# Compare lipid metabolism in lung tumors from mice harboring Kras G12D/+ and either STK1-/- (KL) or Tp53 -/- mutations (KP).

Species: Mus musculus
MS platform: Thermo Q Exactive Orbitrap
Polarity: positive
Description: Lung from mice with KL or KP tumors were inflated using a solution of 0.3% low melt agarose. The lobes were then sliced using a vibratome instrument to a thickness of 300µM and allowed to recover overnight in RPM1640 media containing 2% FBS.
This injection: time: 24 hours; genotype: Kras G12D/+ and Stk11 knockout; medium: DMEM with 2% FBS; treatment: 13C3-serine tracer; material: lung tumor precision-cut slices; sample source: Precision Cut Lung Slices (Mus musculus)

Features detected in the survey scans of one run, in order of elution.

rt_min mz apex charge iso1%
11.32 1652.094 1.0e6 - -
11.33 823.548 7.7e6 1 48
11.33 1458.052 5.8e6 1 91
11.33 686.476 2.1e6 1 41
11.33 1396.036 1.6e6 - -
11.33 1470.053 1.5e6 1 87
11.33 1723.100 1.0e6 - -
11.33 1675.095 8.9e5 1 121
11.34 1508.066 6.8e6 1 114
11.34 844.614 2.5e6 1 51
11.34 1553.078 2.2e6 1 104
11.34 1533.072 2.1e6 - -
11.34 1468.068 9.6e5 - -
11.34 1613.089 8.1e5 - -
11.35 1446.053 2.6e6 1 89
11.35 520.508 1.4e6 1 42
11.35 856.594 1.3e6 - -
11.35 798.532 9.3e5 - -
11.35 1488.080 9.1e5 - -
11.35 740.220 7.1e5 - -
11.35 721.046 7.0e5 - -
11.35 662.511 6.7e6 1 41
11.35 1529.079 4.5e6 1 105
11.35 1026.693 2.6e6 1 64
11.35 776.520 1.6e6 1 45
11.35 873.621 1.5e6 - -
11.35 1566.074 1.3e6 1 89
11.35 787.522 8.3e5 - -
11.35 1520.078 7.9e5 - -
11.35 1492.062 7.4e5 - -
11.35 1642.098 7.4e5 1 122
11.36 742.536 4.1e6 1 49
11.36 838.595 1.6e6 1 66
11.36 952.823 7.4e5 - -
11.36 1550.085 7.2e5 - -
11.36 1564.084 7.1e5 - -
11.37 1505.078 7.7e6 1 90
11.37 817.559 3.0e6 - -
11.37 797.530 2.3e6 - -
11.37 1418.058 1.0e6 - -
